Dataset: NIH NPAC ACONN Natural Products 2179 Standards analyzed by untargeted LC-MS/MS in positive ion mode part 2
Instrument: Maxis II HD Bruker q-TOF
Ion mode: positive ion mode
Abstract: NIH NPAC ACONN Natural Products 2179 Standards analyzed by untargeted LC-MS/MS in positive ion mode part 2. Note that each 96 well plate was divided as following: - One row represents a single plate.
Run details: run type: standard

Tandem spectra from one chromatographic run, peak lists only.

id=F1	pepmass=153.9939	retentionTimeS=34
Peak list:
Masse 78.9956 Int. 46
Masse 79.0201 Int. 25
Masse 88.9943 Int. 13
Masse 97.0071 Int. 100
Masse 100.9452 Int. 9
Masse 102.0123 Int. 20
Masse 104.9541 Int. 9
Masse 104.9930 Int. 11
Masse 108.9715 Int. 18
Masse 110.0195 Int. 11
Masse 115.0179 Int. 9
Masse 117.9730 Int. 19
Masse 122.9653 Int. 27
Masse 123.0086 Int. 29
Masse 123.9790 Int. 12
Masse 140.9819 Int. 17
Masse 141.0162 Int. 21
Masse 141.9882 Int. 14
END

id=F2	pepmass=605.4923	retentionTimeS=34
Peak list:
Masse 137.9241 Int. 12
Masse 152.9481 Int. 61
Masse 153.9424 Int. 10
Masse 155.9349 Int. 17
Masse 168.9630 Int. 9
Masse 170.9586 Int. 100
Masse 171.9592 Int. 10
Masse 173.9451 Int. 13
Masse 188.9688 Int. 16
Masse 247.9330 Int. 7
Masse 321.9288 Int. 8
Masse 536.4874 Int. 7
Masse 545.4887 Int. 76
Masse 545.9894 Int. 19
Masse 565.9667 Int. 10
Masse 566.4862 Int. 8
Masse 575.4865 Int. 16
Masse 575.9984 Int. 9
END

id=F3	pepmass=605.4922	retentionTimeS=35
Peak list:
Masse 137.9242 Int. 12
Masse 152.9474 Int. 36
Masse 155.9352 Int. 21
Masse 168.9613 Int. 6
Masse 170.9585 Int. 100
Masse 172.9543 Int. 7
Masse 173.9454 Int. 7
Masse 188.9686 Int. 14
Masse 247.9324 Int. 10
Masse 321.9309 Int. 7
Masse 536.4800 Int. 9
Masse 545.4890 Int. 84
Masse 545.9870 Int. 15
Masse 546.4980 Int. 7
Masse 565.9648 Int. 10
Masse 566.4827 Int. 5
Masse 575.4871 Int. 15
Masse 575.9921 Int. 5
END

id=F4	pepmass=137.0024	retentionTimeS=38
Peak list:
Masse 77.9869 Int. 26
Masse 78.9871 Int. 4
Masse 79.0203 Int. 3
Masse 86.0024 Int. 23
Masse 86.9928 Int. 77
Masse 90.0002 Int. 7
Masse 95.0089 Int. 100
Masse 95.9575 Int. 4
Masse 95.9987 Int. 71
Masse 99.0064 Int. 5
Masse 100.0018 Int. 7
Masse 103.9928 Int. 4
Masse 104.0140 Int. 33
Masse 105.0084 Int. 3
Masse 116.0074 Int. 4
Masse 120.9615 Int. 3
Masse 125.0117 Int. 4
END

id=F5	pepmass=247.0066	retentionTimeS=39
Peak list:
Masse 90.9049 Int. 7
Masse 99.0035 Int. 5
Masse 108.9129 Int. 6
Masse 125.0003 Int. 18
Masse 125.9732 Int. 4
Masse 127.9868 Int. 4
Masse 140.9961 Int. 20
Masse 143.0122 Int. 45
Masse 143.9850 Int. 29
Masse 153.8958 Int. 17
Masse 159.0076 Int. 100
Masse 168.9171 Int. 21
Masse 168.9917 Int. 23
Masse 171.9056 Int. 23
Masse 186.9299 Int. 45
Masse 187.0024 Int. 58
Masse 189.9176 Int. 13
Masse 204.9446 Int. 6
END

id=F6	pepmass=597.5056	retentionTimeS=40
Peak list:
Masse 136.9778 Int. 18
Masse 152.9466 Int. 15
Masse 154.9858 Int. 21
Masse 170.9640 Int. 11
Masse 247.9350 Int. 22
Masse 339.9391 Int. 8
Masse 442.4921 Int. 12
Masse 451.4912 Int. 13
Masse 472.4861 Int. 8
Masse 489.4790 Int. 8
Masse 507.5007 Int. 9
Masse 519.4900 Int. 26
Masse 528.4949 Int. 100
Masse 529.0009 Int. 51
Masse 537.4961 Int. 19
Masse 545.4786 Int. 12
Masse 545.9697 Int. 26
Masse 565.9624 Int. 16
END

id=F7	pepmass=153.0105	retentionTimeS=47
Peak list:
Masse 78.9951 Int. 22
Masse 88.9844 Int. 4
Masse 90.9467 Int. 7
Masse 97.0078 Int. 100
Masse 104.9555 Int. 4
Masse 104.9937 Int. 13
Masse 106.9722 Int. 6
Masse 108.9904 Int. 6
Masse 110.0196 Int. 21
Masse 118.0178 Int. 10
Masse 123.0086 Int. 28
Masse 132.0160 Int. 7
Masse 133.0175 Int. 7
Masse 136.9365 Int. 6
Masse 138.9653 Int. 6
Masse 139.0022 Int. 18
Masse 140.9792 Int. 7
Masse 141.0179 Int. 18
END

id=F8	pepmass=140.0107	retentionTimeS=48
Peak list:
Masse 78.0674 Int. 16
Masse 78.9953 Int. 45
Masse 79.0216 Int. 17
Masse 86.9995 Int. 14
Masse 88.9899 Int. 27
Masse 97.0080 Int. 94
Masse 99.0041 Int. 100
Masse 101.9949 Int. 14
Masse 104.9582 Int. 19
Masse 106.9990 Int. 13
Masse 112.9588 Int. 12
Masse 115.0182 Int. 24
Masse 117.0141 Int. 37
Masse 120.9908 Int. 12
Masse 124.9653 Int. 51
Masse 125.0041 Int. 16
Masse 132.0072 Int. 16
Masse 137.9476 Int. 12
END

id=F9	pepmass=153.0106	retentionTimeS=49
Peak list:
Masse 78.9963 Int. 31
Masse 79.0237 Int. 7
Masse 88.9648 Int. 5
Masse 90.9506 Int. 12
Masse 91.9517 Int. 5
Masse 97.0088 Int. 100
Masse 104.9969 Int. 11
Masse 106.9740 Int. 7
Masse 108.9887 Int. 12
Masse 109.0108 Int. 12
Masse 110.0205 Int. 20
Masse 118.0145 Int. 7
Masse 123.0082 Int. 8
Masse 124.9847 Int. 8
Masse 132.0159 Int. 11
Masse 140.9813 Int. 25
Masse 141.0152 Int. 15
Masse 141.9932 Int. 13
END

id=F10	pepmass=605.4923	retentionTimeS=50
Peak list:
Masse 137.9241 Int. 19
Masse 150.9517 Int. 9
Masse 152.9476 Int. 44
Masse 155.9323 Int. 12
Masse 170.9586 Int. 100
Masse 171.9621 Int. 8
Masse 173.9446 Int. 8
Masse 188.9698 Int. 22
Masse 245.9427 Int. 6
Masse 321.9273 Int. 8
Masse 489.4836 Int. 6
Masse 536.4941 Int. 6
Masse 545.4877 Int. 86
Masse 545.9899 Int. 18
Masse 546.4835 Int. 8
Masse 565.9664 Int. 9
Masse 566.4877 Int. 10
Masse 575.4888 Int. 21
END

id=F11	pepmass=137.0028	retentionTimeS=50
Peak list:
Masse 76.9963 Int. 11
Masse 77.9861 Int. 7
Masse 80.0106 Int. 6
Masse 86.0029 Int. 52
Masse 86.9917 Int. 82
Masse 87.9894 Int. 13
Masse 93.0300 Int. 6
Masse 95.0092 Int. 100
Masse 95.9977 Int. 73
Masse 97.0052 Int. 7
Masse 100.0004 Int. 6
Masse 102.9545 Int. 6
Masse 104.0150 Int. 48
Masse 107.9892 Int. 9
Masse 108.0077 Int. 13
Masse 111.0975 Int. 7
Masse 116.0071 Int. 16
Masse 125.0121 Int. 7
END

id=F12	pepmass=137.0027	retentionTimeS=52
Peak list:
Masse 77.9857 Int. 17
Masse 79.0212 Int. 7
Masse 86.0021 Int. 43
Masse 86.9924 Int. 80
Masse 87.0205 Int. 3
Masse 87.9231 Int. 7
Masse 87.9920 Int. 6
Masse 95.0098 Int. 100
Masse 95.9986 Int. 68
Masse 96.0682 Int. 5
Masse 97.0000 Int. 8
Masse 99.0085 Int. 11
Masse 100.9368 Int. 6
Masse 104.0137 Int. 24
Masse 104.9793 Int. 5
Masse 105.0139 Int. 12
Masse 116.0068 Int. 18
Masse 118.9957 Int. 6
END

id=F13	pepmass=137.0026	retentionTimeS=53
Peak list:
Masse 74.0118 Int. 5
Masse 77.9873 Int. 30
Masse 86.0015 Int. 24
Masse 86.9926 Int. 100
Masse 88.0003 Int. 4
Masse 89.0642 Int. 6
Masse 94.9816 Int. 4
Masse 95.0097 Int. 81
Masse 95.9979 Int. 73
Masse 97.0018 Int. 14
Masse 98.0019 Int. 5
Masse 99.0060 Int. 5
Masse 102.9560 Int. 5
Masse 104.0151 Int. 77
Masse 105.0026 Int. 4
Masse 116.0062 Int. 21
Masse 125.0148 Int. 21
Masse 134.9155 Int. 4
END

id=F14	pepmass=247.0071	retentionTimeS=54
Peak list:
Masse 90.9047 Int. 8
Masse 99.0048 Int. 4
Masse 108.9125 Int. 7
Masse 125.0014 Int. 10
Masse 127.9887 Int. 6
Masse 140.9973 Int. 22
Masse 143.0126 Int. 47
Masse 143.9839 Int. 37
Masse 153.8931 Int. 21
Masse 159.0070 Int. 100
Masse 168.9182 Int. 17
Masse 168.9919 Int. 37
Masse 171.9057 Int. 34
Masse 171.9763 Int. 9
Masse 186.9273 Int. 59
Masse 187.0032 Int. 87
Masse 189.9127 Int. 5
Masse 204.9398 Int. 4
END

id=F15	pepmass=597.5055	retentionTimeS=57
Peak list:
Masse 152.9460 Int. 6
Masse 170.9597 Int. 13
Masse 247.9318 Int. 10
Masse 321.9321 Int. 11
Masse 442.4869 Int. 6
Masse 453.9486 Int. 10
Masse 507.4997 Int. 8
Masse 519.5011 Int. 17
Masse 519.9962 Int. 12
Masse 528.5007 Int. 100
Masse 529.0000 Int. 31
Masse 530.4893 Int. 5
Masse 536.5049 Int. 6
Masse 537.4973 Int. 14
Masse 545.4874 Int. 6
Masse 545.9583 Int. 10
Masse 565.9474 Int. 7
Masse 566.9910 Int. 8
END

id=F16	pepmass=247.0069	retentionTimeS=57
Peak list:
Masse 90.9032 Int. 17
Masse 108.9119 Int. 10
Masse 125.0008 Int. 23
Masse 125.9746 Int. 10
Masse 140.9980 Int. 15
Masse 143.0130 Int. 40
Masse 143.9840 Int. 29
Masse 153.8933 Int. 16
Masse 157.0114 Int. 5
Masse 159.0075 Int. 100
Masse 168.9181 Int. 21
Masse 168.9911 Int. 34
Masse 171.9038 Int. 28
Masse 173.8970 Int. 6
Masse 185.0049 Int. 5
Masse 186.9294 Int. 38
Masse 187.0010 Int. 68
Masse 189.9168 Int. 12
END

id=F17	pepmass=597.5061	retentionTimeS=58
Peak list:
Masse 95.0121 Int. 11
Masse 136.9763 Int. 21
Masse 152.9484 Int. 21
Masse 154.9860 Int. 11
Masse 170.9588 Int. 16
Masse 172.9978 Int. 12
Masse 245.9428 Int. 7
Masse 247.9322 Int. 10
Masse 311.8566 Int. 7
Masse 442.4945 Int. 13
Masse 451.4951 Int. 11
Masse 507.4975 Int. 10
Masse 519.4988 Int. 21
Masse 528.5014 Int. 100
Masse 528.9902 Int. 26
Masse 537.5001 Int. 21
Masse 540.0035 Int. 7
Masse 565.9682 Int. 14
END

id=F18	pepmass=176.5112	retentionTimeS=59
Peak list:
Masse 76.9974 Int. 4
Masse 77.9865 Int. 4
Masse 86.0028 Int. 30
Masse 86.9932 Int. 12
Masse 95.0092 Int. 100
Masse 96.0017 Int. 16
Masse 104.0140 Int. 43
Masse 105.0128 Int. 4
Masse 116.0063 Int. 27
Masse 125.0123 Int. 19
Masse 146.0081 Int. 17
END

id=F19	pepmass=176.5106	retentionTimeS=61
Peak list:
Masse 76.9977 Int. 7
Masse 77.9879 Int. 6
Masse 86.0025 Int. 27
Masse 86.9922 Int. 13
Masse 95.0092 Int. 100
Masse 96.0020 Int. 17
Masse 97.0066 Int. 3
Masse 104.0143 Int. 49
Masse 105.0132 Int. 5
Masse 107.0014 Int. 8
Masse 108.9966 Int. 4
Masse 116.0058 Int. 36
Masse 125.0116 Int. 19
Masse 146.0074 Int. 17
END

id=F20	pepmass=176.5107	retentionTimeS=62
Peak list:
Masse 76.9970 Int. 6
Masse 77.9867 Int. 4
Masse 86.0026 Int. 31
Masse 86.9924 Int. 11
Masse 95.0091 Int. 100
Masse 96.0016 Int. 15
Masse 104.0144 Int. 41
Masse 107.0022 Int. 3
Masse 116.0070 Int. 26
Masse 117.9999 Int. 3
Masse 125.0118 Int. 15
Masse 146.0083 Int. 16
END

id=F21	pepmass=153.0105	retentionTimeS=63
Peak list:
Masse 78.9968 Int. 68
Masse 97.0085 Int. 100
Masse 101.0149 Int. 24
Masse 104.9965 Int. 17
Masse 109.0077 Int. 6
Masse 110.0199 Int. 40
Masse 117.9392 Int. 6
Masse 118.0172 Int. 14
Masse 121.9940 Int. 6
Masse 123.0135 Int. 12
Masse 123.9772 Int. 8
Masse 132.0188 Int. 18
Masse 139.0009 Int. 15
Masse 140.9538 Int. 8
Masse 140.9809 Int. 54
Masse 141.0157 Int. 64
Masse 141.9905 Int. 29
Masse 142.9965 Int. 12
END

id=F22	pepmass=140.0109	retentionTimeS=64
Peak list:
Masse 70.9789 Int. 8
Masse 78.9946 Int. 39
Masse 80.9831 Int. 6
Masse 85.0032 Int. 13
Masse 88.9916 Int. 27
Masse 90.9802 Int. 5
Masse 97.0069 Int. 100
Masse 99.0032 Int. 31
Masse 106.0636 Int. 7
Masse 106.9949 Int. 11
Masse 108.9490 Int. 7
Masse 109.0143 Int. 8
Masse 113.0228 Int. 5
Masse 122.9858 Int. 6
Masse 124.9643 Int. 33
Masse 125.9756 Int. 12
Masse 127.9490 Int. 7
END

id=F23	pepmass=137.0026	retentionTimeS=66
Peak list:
Masse 73.9844 Int. 6
Masse 76.9979 Int. 4
Masse 77.9874 Int. 28
Masse 78.9894 Int. 4
Masse 86.0018 Int. 13
Masse 86.9927 Int. 87
Masse 87.9972 Int. 5
Masse 90.9390 Int. 5
Masse 92.9915 Int. 8
Masse 95.0105 Int. 100
Masse 95.9989 Int. 59
Masse 97.0015 Int. 15
Masse 99.0051 Int. 7
Masse 104.0140 Int. 47
Masse 108.0122 Int. 5
Masse 116.0046 Int. 9
Masse 120.9663 Int. 8
Masse 125.0106 Int. 9
END

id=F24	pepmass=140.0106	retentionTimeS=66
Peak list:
Masse 78.9981 Int. 41
Masse 80.9962 Int. 19
Masse 88.9478 Int. 5
Masse 88.9903 Int. 7
Masse 97.0092 Int. 100
Masse 99.0031 Int. 89
Masse 102.9870 Int. 13
Masse 106.9508 Int. 9
Masse 108.9910 Int. 13
Masse 110.0085 Int. 15
Masse 115.0118 Int. 14
Masse 116.9093 Int. 6
Masse 118.0135 Int. 11
Masse 119.0167 Int. 18
Masse 122.9870 Int. 13
Masse 124.9657 Int. 20
Masse 125.0019 Int. 12
END

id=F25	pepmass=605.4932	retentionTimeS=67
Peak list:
Masse 137.9233 Int. 8
Masse 152.9473 Int. 45
Masse 153.9419 Int. 6
Masse 155.9354 Int. 18
Masse 168.9626 Int. 7
Masse 170.9584 Int. 93
Masse 171.9627 Int. 8
Masse 173.9468 Int. 11
Masse 188.9689 Int. 24
Masse 247.9330 Int. 6
Masse 453.9538 Int. 6
Masse 536.4879 Int. 12
Masse 544.4958 Int. 7
Masse 545.4907 Int. 100
Masse 545.9841 Int. 18
Masse 546.4876 Int. 9
Masse 565.9630 Int. 9
Masse 575.4882 Int. 16
END

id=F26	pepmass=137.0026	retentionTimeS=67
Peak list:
Masse 74.9748 Int. 3
Masse 77.9859 Int. 12
Masse 78.9911 Int. 8
Masse 84.0133 Int. 3
Masse 86.0019 Int. 21
Masse 86.9930 Int. 73
Masse 87.9706 Int. 4
Masse 87.9984 Int. 4
Masse 88.8908 Int. 3
Masse 88.9785 Int. 7
Masse 95.0099 Int. 100
Masse 95.9989 Int. 47
Masse 97.0056 Int. 9
Masse 98.0015 Int. 4
Masse 102.9327 Int. 5
Masse 104.0151 Int. 46
Masse 108.0191 Int. 3
Masse 116.0053 Int. 8
END

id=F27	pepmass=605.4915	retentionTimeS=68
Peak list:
Masse 137.9254 Int. 8
Masse 152.9480 Int. 40
Masse 153.9429 Int. 8
Masse 155.9352 Int. 18
Masse 168.9630 Int. 8
Masse 170.9578 Int. 100
Masse 171.9552 Int. 7
Masse 173.9443 Int. 11
Masse 188.9688 Int. 16
Masse 247.9358 Int. 8
Masse 536.4857 Int. 11
Masse 545.4905 Int. 86
Masse 545.9892 Int. 21
Masse 546.4902 Int. 11
Masse 565.9624 Int. 7
Masse 566.4806 Int. 10
Masse 575.4913 Int. 25
Masse 576.0010 Int. 7
END

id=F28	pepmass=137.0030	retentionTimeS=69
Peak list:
Masse 69.9959 Int. 3
Masse 71.0034 Int. 3
Masse 76.9992 Int. 4
Masse 77.9861 Int. 19
Masse 78.9813 Int. 4
Masse 86.0042 Int. 33
Masse 86.0667 Int. 3
Masse 86.9929 Int. 49
Masse 87.9959 Int. 10
Masse 95.0095 Int. 100
Masse 95.9988 Int. 77
Masse 97.0039 Int. 15
Masse 99.0035 Int. 3
Masse 104.0149 Int. 19
Masse 105.0138 Int. 5
Masse 111.0058 Int. 4
Masse 113.0204 Int. 3
Masse 116.0056 Int. 3
END

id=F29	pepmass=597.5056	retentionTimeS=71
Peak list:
Masse 150.9710 Int. 7
Masse 152.9458 Int. 8
Masse 154.9863 Int. 16
Masse 170.9621 Int. 7
Masse 172.9996 Int. 16
Masse 321.9278 Int. 11
Masse 395.4879 Int. 16
Masse 454.9329 Int. 11
Masse 498.4922 Int. 11
Masse 507.4984 Int. 11
Masse 519.4967 Int. 25
Masse 519.6902 Int. 8
Masse 519.9974 Int. 7
Masse 528.4970 Int. 100
Masse 529.0028 Int. 23
Masse 537.5021 Int. 16
Masse 545.4872 Int. 9
Masse 545.9662 Int. 18
END

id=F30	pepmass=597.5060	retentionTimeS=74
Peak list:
Masse 95.0096 Int. 10
Masse 136.9728 Int. 6
Masse 154.9845 Int. 22
Masse 245.9376 Int. 6
Masse 321.9272 Int. 14
Masse 342.9157 Int. 6
Masse 433.9460 Int. 6
Masse 442.4856 Int. 10
Masse 451.4963 Int. 6
Masse 498.5021 Int. 8
Masse 507.5020 Int. 15
Masse 519.4896 Int. 21
Masse 528.4968 Int. 100
Masse 528.9950 Int. 34
Masse 529.4937 Int. 14
Masse 537.5056 Int. 14
Masse 545.9715 Int. 11
Masse 565.9758 Int. 8
END

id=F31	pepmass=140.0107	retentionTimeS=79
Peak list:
Masse 75.9545 Int. 5
Masse 78.9987 Int. 42
Masse 95.0110 Int. 11
Masse 97.0095 Int. 100
Masse 98.0035 Int. 9
Masse 99.0018 Int. 26
Masse 106.9612 Int. 8
Masse 106.9959 Int. 27
Masse 111.0059 Int. 10
Masse 115.0341 Int. 11
Masse 116.9981 Int. 5
Masse 118.9925 Int. 8
Masse 119.0146 Int. 20
Masse 122.9385 Int. 5
Masse 122.9841 Int. 9
Masse 124.9640 Int. 35
Masse 125.9715 Int. 13
END

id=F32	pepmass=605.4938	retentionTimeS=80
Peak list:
Masse 137.9234 Int. 8
Masse 152.9485 Int. 50
Masse 155.9341 Int. 22
Masse 170.9582 Int. 100
Masse 171.9593 Int. 13
Masse 172.9552 Int. 10
Masse 173.9440 Int. 10
Masse 188.9686 Int. 23
Masse 247.9448 Int. 11
Masse 321.9305 Int. 8
Masse 536.4838 Int. 10
Masse 545.4882 Int. 89
Masse 545.9863 Int. 35
Masse 546.4832 Int. 9
Masse 565.9611 Int. 16
Masse 575.4908 Int. 39
Masse 575.9994 Int. 12
Masse 576.4822 Int. 15
END

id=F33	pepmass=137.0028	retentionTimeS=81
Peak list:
Masse 71.9416 Int. 4
Masse 76.9948 Int. 4
Masse 77.9876 Int. 24
Masse 86.0037 Int. 35
Masse 86.9927 Int. 47
Masse 87.0206 Int. 4
Masse 95.0088 Int. 100
Masse 95.9985 Int. 33
Masse 97.0055 Int. 16
Masse 98.9999 Int. 4
Masse 104.0129 Int. 44
Masse 105.0036 Int. 6
Masse 106.0093 Int. 4
Masse 108.0117 Int. 3
Masse 108.9612 Int. 4
Masse 108.9922 Int. 3
Masse 109.9883 Int. 4
Masse 116.0087 Int. 12
END

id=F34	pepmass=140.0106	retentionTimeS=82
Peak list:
Masse 78.9969 Int. 48
Masse 80.9913 Int. 12
Masse 88.9941 Int. 21
Masse 96.9746 Int. 9
Masse 97.0068 Int. 14
Masse 98.9829 Int. 14
Masse 99.0024 Int. 100
Masse 101.9938 Int. 13
Masse 107.9677 Int. 14
Masse 109.9413 Int. 14
Masse 110.9835 Int. 12
Masse 115.0165 Int. 10
Masse 117.0095 Int. 49
Masse 117.0315 Int. 19
Masse 122.9778 Int. 15
Masse 124.9631 Int. 25
Masse 127.9520 Int. 16
END

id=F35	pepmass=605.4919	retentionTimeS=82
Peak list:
Masse 150.9516 Int. 8
Masse 152.9476 Int. 52
Masse 155.9346 Int. 15
Masse 168.9628 Int. 10
Masse 170.9588 Int. 100
Masse 172.9538 Int. 7
Masse 173.9450 Int. 16
Masse 188.9680 Int. 20
Masse 247.9303 Int. 11
Masse 321.9297 Int. 9
Masse 489.4833 Int. 7
Masse 536.4769 Int. 9
Masse 545.4908 Int. 83
Masse 545.9882 Int. 11
Masse 565.9643 Int. 10
Masse 566.4916 Int. 8
Masse 575.4934 Int. 14
Masse 575.9944 Int. 7
END

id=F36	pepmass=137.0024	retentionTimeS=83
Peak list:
Masse 73.9740 Int. 5
Masse 74.0101 Int. 5
Masse 77.9860 Int. 22
Masse 78.9865 Int. 7
Masse 79.0188 Int. 5
Masse 86.0041 Int. 18
Masse 86.9929 Int. 50
Masse 87.9258 Int. 5
Masse 88.9195 Int. 6
Masse 95.0090 Int. 100
Masse 95.9986 Int. 75
Masse 99.0051 Int. 5
Masse 99.9462 Int. 5
Masse 101.0087 Int. 5
Masse 104.0132 Int. 44
Masse 106.9650 Int. 5
Masse 116.0081 Int. 10
Masse 125.0127 Int. 4
END

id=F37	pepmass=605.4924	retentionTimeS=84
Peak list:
Masse 95.0100 Int. 6
Masse 137.9230 Int. 11
Masse 152.9476 Int. 41
Masse 155.9343 Int. 27
Masse 168.9600 Int. 8
Masse 170.9586 Int. 100
Masse 171.9585 Int. 11
Masse 172.9524 Int. 8
Masse 173.9447 Int. 11
Masse 188.9724 Int. 13
Masse 454.9311 Int. 6
Masse 527.4851 Int. 7
Masse 536.4900 Int. 5
Masse 545.4871 Int. 91
Masse 546.4946 Int. 7
Masse 565.9564 Int. 9
Masse 566.4716 Int. 5
Masse 575.4879 Int. 8
END

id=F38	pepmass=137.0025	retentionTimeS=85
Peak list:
Masse 77.9875 Int. 28
Masse 86.0037 Int. 32
Masse 86.9920 Int. 95
Masse 87.9291 Int. 8
Masse 87.9958 Int. 26
Masse 95.0084 Int. 100
Masse 95.9977 Int. 73
Masse 96.1264 Int. 7
Masse 97.0056 Int. 14
Masse 99.0059 Int. 12
Masse 100.0000 Int. 7
Masse 104.0147 Int. 41
Masse 105.0154 Int. 11
Masse 107.0000 Int. 12
Masse 107.0348 Int. 7
Masse 108.0148 Int. 7
Masse 116.0070 Int. 33
Masse 116.9806 Int. 7
END

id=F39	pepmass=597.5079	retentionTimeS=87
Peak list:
Masse 152.9475 Int. 5
Masse 154.9894 Int. 8
Masse 166.0303 Int. 5
Masse 188.9742 Int. 5
Masse 233.0277 Int. 4
Masse 348.4262 Int. 5
Masse 395.4868 Int. 5
Masse 404.4836 Int. 5
Masse 431.9649 Int. 9
Masse 451.4879 Int. 11
Masse 454.9420 Int. 8
Masse 498.4913 Int. 5
Masse 519.4924 Int. 14
Masse 528.4972 Int. 100
Masse 528.9986 Int. 14
Masse 545.4918 Int. 7
Masse 545.9442 Int. 7
Masse 565.9647 Int. 8
END

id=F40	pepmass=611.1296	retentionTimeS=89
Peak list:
Masse 158.9729 Int. 11
Masse 170.9737 Int. 4
Masse 176.9832 Int. 13
Masse 188.9847 Int. 10
Masse 204.9794 Int. 5
Masse 212.9873 Int. 5
Masse 216.9833 Int. 7
Masse 224.9865 Int. 4
Masse 230.9958 Int. 13
Masse 234.9910 Int. 75
Masse 242.9949 Int. 6
Masse 253.0011 Int. 15
Masse 315.0166 Int. 100
Masse 316.0159 Int. 13
Masse 333.0271 Int. 81
Masse 334.0253 Int. 6
Masse 351.0372 Int. 16
Masse 611.1288 Int. 9
END

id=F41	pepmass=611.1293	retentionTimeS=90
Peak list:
Masse 158.9753 Int. 11
Masse 186.9703 Int. 9
Masse 188.9852 Int. 11
Masse 212.9849 Int. 5
Masse 216.9785 Int. 9
Masse 230.9956 Int. 10
Masse 234.9900 Int. 69
Masse 235.9995 Int. 8
Masse 242.9974 Int. 6
Masse 253.0011 Int. 18
Masse 315.0177 Int. 80
Masse 316.0185 Int. 8
Masse 317.0264 Int. 6
Masse 332.9709 Int. 5
Masse 333.0276 Int. 100
Masse 334.0320 Int. 16
Masse 351.0385 Int. 19
Masse 611.1382 Int. 9
END

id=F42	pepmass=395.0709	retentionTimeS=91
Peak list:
Masse 91.0573 Int. 5
Masse 98.9715 Int. 11
Masse 110.9775 Int. 6
Masse 116.9885 Int. 9
Masse 134.9990 Int. 10
Masse 154.9999 Int. 13
Masse 161.0108 Int. 6
Masse 173.0131 Int. 6
Masse 189.0447 Int. 10
Masse 191.0221 Int. 8
Masse 197.0100 Int. 6
Masse 215.0231 Int. 13
Masse 219.0145 Int. 18
Masse 233.0347 Int. 13
Masse 317.0559 Int. 11
Masse 334.9726 Int. 6
Masse 335.0658 Int. 100
Masse 336.0684 Int. 7
END

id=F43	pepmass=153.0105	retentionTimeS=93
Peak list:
Masse 78.9799 Int. 8
Masse 78.9962 Int. 46
Masse 87.9577 Int. 10
Masse 88.9637 Int. 8
Masse 90.9820 Int. 11
Masse 97.0081 Int. 100
Masse 101.0144 Int. 10
Masse 104.9965 Int. 15
Masse 108.9912 Int. 12
Masse 109.0114 Int. 7
Masse 110.0166 Int. 29
Masse 117.9712 Int. 7
Masse 118.0163 Int. 28
Masse 118.9846 Int. 6
Masse 123.0089 Int. 62
Masse 140.9832 Int. 23
Masse 141.0159 Int. 24
Masse 141.9871 Int. 8
END

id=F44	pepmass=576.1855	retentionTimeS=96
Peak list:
Masse 85.0268 Int. 9
Masse 99.0449 Int. 20
Masse 100.0468 Int. 5
Masse 117.0533 Int. 11
Masse 127.0408 Int. 8
Masse 145.0502 Int. 21
Masse 155.0021 Int. 7
Masse 191.0228 Int. 11
Masse 215.0242 Int. 18
Masse 233.0397 Int. 9
Masse 237.0308 Int. 11
Masse 296.1344 Int. 6
Masse 298.0805 Int. 24
Masse 301.0889 Int. 35
Masse 317.0554 Int. 31
Masse 335.0662 Int. 100
Masse 336.0703 Int. 10
Masse 433.1015 Int. 28
END

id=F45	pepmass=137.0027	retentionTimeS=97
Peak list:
Masse 77.9872 Int. 20
Masse 86.0017 Int. 25
Masse 86.8930 Int. 12
Masse 86.9913 Int. 75
Masse 87.9990 Int. 7
Masse 90.0040 Int. 10
Masse 94.9834 Int. 10
Masse 95.0085 Int. 100
Masse 95.8943 Int. 6
Masse 95.9698 Int. 8
Masse 95.9981 Int. 59
Masse 96.9954 Int. 11
Masse 102.9556 Int. 11
Masse 103.9928 Int. 7
Masse 104.0097 Int. 30
Masse 107.0004 Int. 11
Masse 107.0398 Int. 6
Masse 115.9979 Int. 8
END

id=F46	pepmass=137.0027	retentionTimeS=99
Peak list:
Masse 69.9927 Int. 5
Masse 74.0147 Int. 5
Masse 77.9871 Int. 19
Masse 78.0044 Int. 4
Masse 78.9926 Int. 7
Masse 86.0023 Int. 27
Masse 86.9919 Int. 100
Masse 87.9301 Int. 13
Masse 95.0096 Int. 90
Masse 95.9988 Int. 75
Masse 97.0034 Int. 22
Masse 101.9987 Int. 6
Masse 104.0143 Int. 47
Masse 108.9574 Int. 4
Masse 116.0076 Int. 25
Masse 118.0021 Int. 5
Masse 118.9461 Int. 5
Masse 121.1173 Int. 4
END

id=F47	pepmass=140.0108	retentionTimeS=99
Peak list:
Masse 76.9608 Int. 11
Masse 78.9980 Int. 53
Masse 80.9440 Int. 10
Masse 93.0207 Int. 14
Masse 97.0071 Int. 100
Masse 99.0025 Int. 46
Masse 106.9532 Int. 10
Masse 108.9888 Int. 8
Masse 115.0079 Int. 4
Masse 117.0129 Int. 21
Masse 118.0178 Int. 10
Masse 118.9932 Int. 9
Masse 122.9872 Int. 8
Masse 124.9643 Int. 59
END

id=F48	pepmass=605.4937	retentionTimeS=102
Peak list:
Masse 137.9237 Int. 22
Masse 152.9478 Int. 46
Masse 155.9345 Int. 19
Masse 168.9622 Int. 11
Masse 170.9580 Int. 100
Masse 171.9579 Int. 9
Masse 173.9446 Int. 16
Masse 188.9684 Int. 17
Masse 268.9264 Int. 8
Masse 321.9215 Int. 9
Masse 351.0889 Int. 15
Masse 536.4903 Int. 10
Masse 545.4869 Int. 81
Masse 545.9749 Int. 18
Masse 546.4918 Int. 25
Masse 565.9680 Int. 10
Masse 575.4966 Int. 8
Masse 576.4816 Int. 7
END

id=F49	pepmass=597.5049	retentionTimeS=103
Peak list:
Masse 95.0092 Int. 7
Masse 95.1123 Int. 8
Masse 154.9832 Int. 11
Masse 172.9984 Int. 13
Masse 395.4880 Int. 13
Masse 451.4952 Int. 13
Masse 452.0071 Int. 7
Masse 472.4901 Int. 8
Masse 498.5077 Int. 9
Masse 507.4975 Int. 18
Masse 519.4236 Int. 8
Masse 519.4887 Int. 53
Masse 519.9962 Int. 7
Masse 528.4960 Int. 100
Masse 528.9955 Int. 51
Masse 537.5076 Int. 22
Masse 545.4931 Int. 9
Masse 565.9764 Int. 11
END

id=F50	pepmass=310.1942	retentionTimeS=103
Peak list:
Masse 74.9311 Int. 11
Masse 94.0629 Int. 11
Masse 130.0647 Int. 9
Masse 134.9991 Int. 13
Masse 144.0865 Int. 9
Masse 168.0804 Int. 11
Masse 185.1056 Int. 11
Masse 220.1048 Int. 15
Masse 223.0573 Int. 11
Masse 233.0340 Int. 10
Masse 235.1236 Int. 16
Masse 236.1299 Int. 9
Masse 237.0343 Int. 11
Masse 241.0695 Int. 11
Masse 249.1404 Int. 26
Masse 292.1813 Int. 34
Masse 293.1854 Int. 10
Masse 310.1929 Int. 100
END

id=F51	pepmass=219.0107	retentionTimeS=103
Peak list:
Masse 79.0217 Int. 5
Masse 90.9796 Int. 6
Masse 95.0093 Int. 5
Masse 97.0064 Int. 12
Masse 99.0023 Int. 7
Masse 125.9711 Int. 12
Masse 132.0485 Int. 7
Masse 134.9581 Int. 10
Masse 136.9959 Int. 6
Masse 143.9840 Int. 29
Masse 145.9773 Int. 9
Masse 158.9559 Int. 8
Masse 159.0071 Int. 100
Masse 160.9978 Int. 7
Masse 161.9943 Int. 8
Masse 177.0192 Int. 4
Masse 192.9693 Int. 4
Masse 219.0144 Int. 10
END

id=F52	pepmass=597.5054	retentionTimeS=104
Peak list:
Masse 154.9894 Int. 6
Masse 172.9948 Int. 5
Masse 247.9304 Int. 5
Masse 321.9349 Int. 5
Masse 341.1279 Int. 8
Masse 433.9595 Int. 5
Masse 442.4886 Int. 7
Masse 451.4943 Int. 6
Masse 498.4983 Int. 5
Masse 507.5007 Int. 13
Masse 519.4892 Int. 24
Masse 519.9887 Int. 7
Masse 528.4971 Int. 100
Masse 528.9987 Int. 24
Masse 529.5123 Int. 5
Masse 537.5056 Int. 15
Masse 545.9629 Int. 5
Masse 565.9722 Int. 6
END

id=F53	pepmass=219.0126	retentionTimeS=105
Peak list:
Masse 99.0036 Int. 4
Masse 108.9904 Int. 3
Masse 125.9688 Int. 4
Masse 134.9604 Int. 4
Masse 140.9953 Int. 12
Masse 143.8796 Int. 3
Masse 143.9827 Int. 44
Masse 158.9518 Int. 6
Masse 159.0079 Int. 100
Masse 162.0004 Int. 4
END

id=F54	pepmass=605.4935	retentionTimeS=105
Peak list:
Masse 137.9242 Int. 12
Masse 150.9504 Int. 9
Masse 152.9479 Int. 54
Masse 153.9512 Int. 6
Masse 155.9348 Int. 16
Masse 168.9618 Int. 7
Masse 170.9575 Int. 100
Masse 171.9605 Int. 7
Masse 172.9543 Int. 8
Masse 173.9434 Int. 10
Masse 188.9691 Int. 19
Masse 247.9365 Int. 9
Masse 319.9360 Int. 8
Masse 489.4899 Int. 9
Masse 545.4898 Int. 79
Masse 545.9868 Int. 16
Masse 565.9604 Int. 9
Masse 575.4936 Int. 18
END

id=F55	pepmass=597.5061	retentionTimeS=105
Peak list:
Masse 136.9763 Int. 7
Masse 152.9520 Int. 5
Masse 154.9868 Int. 6
Masse 250.9133 Int. 9
Masse 319.9279 Int. 5
Masse 395.4876 Int. 8
Masse 433.9431 Int. 4
Masse 451.4917 Int. 7
Masse 472.4773 Int. 5
Masse 498.4937 Int. 12
Masse 507.5003 Int. 6
Masse 519.4911 Int. 42
Masse 519.9907 Int. 6
Masse 528.4977 Int. 100
Masse 528.9999 Int. 18
Masse 537.5004 Int. 14
Masse 545.9415 Int. 6
Masse 565.9576 Int. 14
END

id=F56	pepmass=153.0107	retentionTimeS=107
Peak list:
Masse 70.9551 Int. 9
Masse 78.9970 Int. 44
Masse 79.0162 Int. 28
Masse 88.9910 Int. 11
Masse 93.0457 Int. 9
Masse 97.0077 Int. 100
Masse 101.0134 Int. 46
Masse 102.9969 Int. 6
Masse 104.9922 Int. 18
Masse 108.9539 Int. 11
Masse 109.0123 Int. 42
Masse 110.0184 Int. 22
Masse 122.9665 Int. 8
Masse 123.0093 Int. 28
Masse 139.0000 Int. 9
Masse 140.9793 Int. 17
Masse 141.0170 Int. 45
Masse 150.9673 Int. 10
END

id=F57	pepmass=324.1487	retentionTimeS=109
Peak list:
Masse 110.0717 Int. 71
Masse 115.0553 Int. 11
Masse 122.0709 Int. 25
Masse 130.0660 Int. 100
Masse 143.0149 Int. 14
Masse 153.8947 Int. 20
Masse 159.0070 Int. 19
Masse 168.9168 Int. 17
Masse 170.0608 Int. 16
Masse 171.0639 Int. 13
Masse 171.9046 Int. 59
Masse 186.9271 Int. 78
Masse 187.0031 Int. 27
Masse 195.0911 Int. 31
Masse 204.9311 Int. 17
Masse 224.1188 Int. 18
Masse 246.9257 Int. 23
Masse 324.1459 Int. 78
END

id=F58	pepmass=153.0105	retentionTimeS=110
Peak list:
Masse 74.9349 Int. 10
Masse 78.9957 Int. 33
Masse 79.0208 Int. 16
Masse 90.9797 Int. 20
Masse 97.0074 Int. 100
Masse 101.0161 Int. 15
Masse 104.9954 Int. 25
Masse 108.9886 Int. 17
Masse 110.0193 Int. 67
Masse 118.0176 Int. 17
Masse 120.9375 Int. 8
Masse 122.9691 Int. 24
Masse 123.0097 Int. 40
Masse 139.0016 Int. 26
Masse 140.9822 Int. 52
Masse 141.0140 Int. 44
Masse 141.9872 Int. 26
Masse 150.9668 Int. 21
END

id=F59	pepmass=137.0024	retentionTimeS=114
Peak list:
Masse 77.9889 Int. 22
Masse 85.0044 Int. 6
Masse 86.0026 Int. 17
Masse 86.9919 Int. 92
Masse 87.9294 Int. 6
Masse 87.9980 Int. 17
Masse 91.9826 Int. 18
Masse 95.0098 Int. 90
Masse 95.9986 Int. 100
Masse 97.0039 Int. 20
Masse 99.0053 Int. 5
Masse 99.9017 Int. 6
Masse 102.9514 Int. 6
Masse 104.0147 Int. 80
Masse 104.1378 Int. 8
Masse 105.0147 Int. 12
Masse 110.0143 Int. 5
Masse 125.0077 Int. 11
END

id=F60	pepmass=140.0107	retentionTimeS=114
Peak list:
Masse 77.9499 Int. 16
Masse 78.9966 Int. 54
Masse 87.9988 Int. 11
Masse 90.9824 Int. 11
Masse 97.0079 Int. 100
Masse 99.0017 Int. 54
Masse 104.9331 Int. 11
Masse 106.9643 Int. 11
Masse 106.9944 Int. 18
Masse 117.0142 Int. 18
Masse 121.9631 Int. 11
Masse 122.9798 Int. 9
Masse 123.9680 Int. 13
Masse 124.9639 Int. 44
Masse 124.9986 Int. 16
Masse 125.9748 Int. 10
Masse 126.9932 Int. 13
Masse 131.9883 Int. 10
END

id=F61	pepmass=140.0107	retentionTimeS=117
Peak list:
Masse 78.9950 Int. 39
Masse 80.9917 Int. 20
Masse 81.0172 Int. 9
Masse 83.0065 Int. 10
Masse 88.9932 Int. 27
Masse 90.9892 Int. 26
Masse 97.0080 Int. 100
Masse 99.0049 Int. 79
Masse 107.9661 Int. 9
Masse 108.9779 Int. 9
Masse 115.0153 Int. 12
Masse 117.0143 Int. 13
Masse 118.0178 Int. 10
Masse 120.9803 Int. 9
Masse 124.9669 Int. 90
Masse 125.9565 Int. 9
Masse 126.9995 Int. 15
Masse 131.9973 Int. 13
END

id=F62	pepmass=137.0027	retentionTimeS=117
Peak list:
Masse 76.9969 Int. 7
Masse 77.9860 Int. 18
Masse 78.9905 Int. 6
Masse 80.0115 Int. 3
Masse 86.0032 Int. 22
Masse 86.9927 Int. 97
Masse 87.9298 Int. 5
Masse 90.9504 Int. 3
Masse 94.1112 Int. 5
Masse 95.0089 Int. 100
Masse 95.9999 Int. 36
Masse 104.0150 Int. 30
Masse 107.9897 Int. 4
Masse 116.0064 Int. 30
END

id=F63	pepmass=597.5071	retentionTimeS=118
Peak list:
Masse 136.9765 Int. 5
Masse 154.9838 Int. 13
Masse 170.9592 Int. 9
Masse 321.9309 Int. 6
Masse 395.4861 Int. 9
Masse 413.9271 Int. 5
Masse 433.9388 Int. 5
Masse 451.4947 Int. 11
Masse 498.4902 Int. 9
Masse 519.4880 Int. 27
Masse 520.0015 Int. 9
Masse 520.4941 Int. 4
Masse 528.4947 Int. 100
Masse 528.9974 Int. 15
Masse 537.4607 Int. 3
Masse 537.5079 Int. 14
Masse 545.9554 Int. 6
Masse 565.9679 Int. 7
END

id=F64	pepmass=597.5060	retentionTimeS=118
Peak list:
Masse 95.0108 Int. 6
Masse 136.9756 Int. 8
Masse 152.9480 Int. 5
Masse 154.9861 Int. 12
Masse 172.9969 Int. 6
Masse 247.9326 Int. 7
Masse 321.9338 Int. 8
Masse 395.4876 Int. 5
Masse 498.4820 Int. 7
Masse 507.5005 Int. 11
Masse 519.4931 Int. 38
Masse 519.9903 Int. 9
Masse 528.4968 Int. 100
Masse 529.0027 Int. 20
Masse 529.4995 Int. 6
Masse 537.5004 Int. 21
Masse 545.9470 Int. 5
Masse 565.9515 Int. 8
END

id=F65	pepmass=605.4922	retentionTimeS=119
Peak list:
Masse 123.9927 Int. 8
Masse 137.9270 Int. 6
Masse 152.9473 Int. 48
Masse 155.9335 Int. 24
Masse 168.9642 Int. 6
Masse 170.9576 Int. 100
Masse 173.9450 Int. 5
Masse 188.9708 Int. 13
Masse 247.9334 Int. 9
Masse 321.9380 Int. 5
Masse 433.9393 Int. 7
Masse 536.4971 Int. 16
Masse 545.4891 Int. 97
Masse 545.9910 Int. 23
Masse 546.4808 Int. 6
Masse 565.9705 Int. 16
Masse 566.4922 Int. 17
Masse 575.4932 Int. 15
END

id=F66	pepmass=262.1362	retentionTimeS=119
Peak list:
Masse 131.0598 Int. 5
Masse 142.0564 Int. 4
Masse 143.9304 Int. 6
Masse 147.0928 Int. 4
Masse 156.0768 Int. 5
Masse 169.0753 Int. 22
Masse 203.0750 Int. 6
Masse 203.8881 Int. 5
Masse 204.0869 Int. 5
Masse 217.0870 Int. 19
Masse 218.0981 Int. 21
Masse 221.0501 Int. 5
Masse 228.0729 Int. 6
Masse 243.0935 Int. 8
Masse 244.0946 Int. 13
Masse 245.1079 Int. 100
Masse 246.1127 Int. 14
Masse 262.1339 Int. 5
END

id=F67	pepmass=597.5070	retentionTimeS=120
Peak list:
Masse 136.9754 Int. 6
Masse 170.9569 Int. 5
Masse 184.1725 Int. 7
Masse 216.1286 Int. 14
Masse 298.1997 Int. 5
Masse 321.9340 Int. 5
Masse 442.4948 Int. 7
Masse 451.4926 Int. 8
Masse 498.4958 Int. 13
Masse 507.5133 Int. 10
Masse 519.4937 Int. 32
Masse 528.4979 Int. 100
Masse 528.9941 Int. 32
Masse 537.5024 Int. 14
Masse 538.0070 Int. 6
Masse 545.4898 Int. 6
Masse 545.9804 Int. 7
Masse 565.9596 Int. 7
END

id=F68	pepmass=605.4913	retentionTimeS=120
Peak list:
Masse 123.9923 Int. 6
Masse 137.9209 Int. 8
Masse 152.9482 Int. 39
Masse 155.9338 Int. 24
Masse 170.9580 Int. 100
Masse 172.9451 Int. 6
Masse 173.9450 Int. 9
Masse 247.9311 Int. 6
Masse 319.9316 Int. 6
Masse 321.9290 Int. 10
Masse 536.4783 Int. 9
Masse 545.4850 Int. 80
Masse 545.9902 Int. 19
Masse 546.4785 Int. 8
Masse 565.9675 Int. 12
Masse 566.4913 Int. 7
Masse 575.4961 Int. 10
Masse 575.9928 Int. 9
END

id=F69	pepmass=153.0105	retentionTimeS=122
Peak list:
Masse 74.9287 Int. 5
Masse 78.9962 Int. 37
Masse 90.9502 Int. 9
Masse 97.0075 Int. 100
Masse 99.9998 Int. 6
Masse 101.0137 Int. 14
Masse 104.9961 Int. 10
Masse 107.0001 Int. 5
Masse 109.0098 Int. 26
Masse 110.0197 Int. 20
Masse 115.0195 Int. 7
Masse 118.0132 Int. 15
Masse 122.9713 Int. 10
Masse 123.0090 Int. 22
Masse 140.9792 Int. 32
Masse 141.0170 Int. 34
Masse 141.9843 Int. 8
Masse 150.9599 Int. 9
END

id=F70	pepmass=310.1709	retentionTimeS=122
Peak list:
Masse 107.0730 Int. 18
Masse 108.0821 Int. 20
Masse 119.0737 Int. 15
Masse 120.0826 Int. 22
Masse 121.0901 Int. 30
Masse 122.0973 Int. 32
Masse 132.0803 Int. 15
Masse 134.0990 Int. 38
Masse 136.0759 Int. 13
Masse 138.0929 Int. 63
Masse 146.0651 Int. 14
Masse 146.0979 Int. 19
Masse 156.0801 Int. 21
Masse 158.0602 Int. 15
Masse 292.1565 Int. 22
Masse 293.1657 Int. 16
Masse 301.1604 Int. 42
Masse 310.1683 Int. 100
END

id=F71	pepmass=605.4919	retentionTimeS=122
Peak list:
Masse 137.9240 Int. 5
Masse 152.9478 Int. 43
Masse 155.9355 Int. 33
Masse 168.9632 Int. 4
Masse 170.9590 Int. 75
Masse 171.9542 Int. 6
Masse 188.9692 Int. 14
Masse 245.9362 Int. 8
Masse 247.9285 Int. 5
Masse 321.9328 Int. 5
Masse 536.4855 Int. 5
Masse 544.5001 Int. 5
Masse 545.4921 Int. 100
Masse 545.9914 Int. 22
Masse 546.4874 Int. 8
Masse 566.4877 Int. 7
Masse 575.4880 Int. 22
Masse 575.9937 Int. 8
END

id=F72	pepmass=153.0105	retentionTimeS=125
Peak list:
Masse 78.9956 Int. 27
Masse 79.0185 Int. 12
Masse 90.9521 Int. 6
Masse 97.0074 Int. 100
Masse 101.0130 Int. 17
Masse 104.9597 Int. 7
Masse 104.9943 Int. 9
Masse 108.9892 Int. 9
Masse 109.0118 Int. 22
Masse 110.0182 Int. 16
Masse 118.0173 Int. 12
Masse 122.9663 Int. 7
Masse 123.0062 Int. 16
Masse 132.0164 Int. 6
Masse 139.0000 Int. 6
Masse 140.9786 Int. 44
Masse 141.0163 Int. 21
Masse 141.9867 Int. 11
END

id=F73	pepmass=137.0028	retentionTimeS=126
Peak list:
Masse 77.9882 Int. 19
Masse 86.0032 Int. 28
Masse 86.9923 Int. 50
Masse 87.9947 Int. 6
Masse 95.0094 Int. 100
Masse 95.9987 Int. 72
Masse 97.0096 Int. 5
Masse 104.0147 Int. 35
Masse 105.0124 Int. 5
Masse 107.0021 Int. 5
Masse 107.9897 Int. 3
Masse 109.9893 Int. 4
Masse 116.0058 Int. 13
Masse 116.9977 Int. 4
Masse 125.0125 Int. 6
END

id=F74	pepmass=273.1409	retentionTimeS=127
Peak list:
Masse 123.0042 Int. 8
Masse 139.0015 Int. 12
Masse 141.0149 Int. 26
Masse 151.0013 Int. 10
Masse 157.0119 Int. 21
Masse 166.9972 Int. 45
Masse 185.0070 Int. 30
Masse 194.9893 Int. 51
Masse 213.0008 Int. 28
Masse 217.0857 Int. 10
Masse 230.0939 Int. 9
Masse 243.0957 Int. 16
Masse 244.0965 Int. 19
Masse 245.1080 Int. 11
Masse 256.1022 Int. 11
Masse 257.1076 Int. 30
Masse 258.1155 Int. 56
Masse 273.1398 Int. 100
END
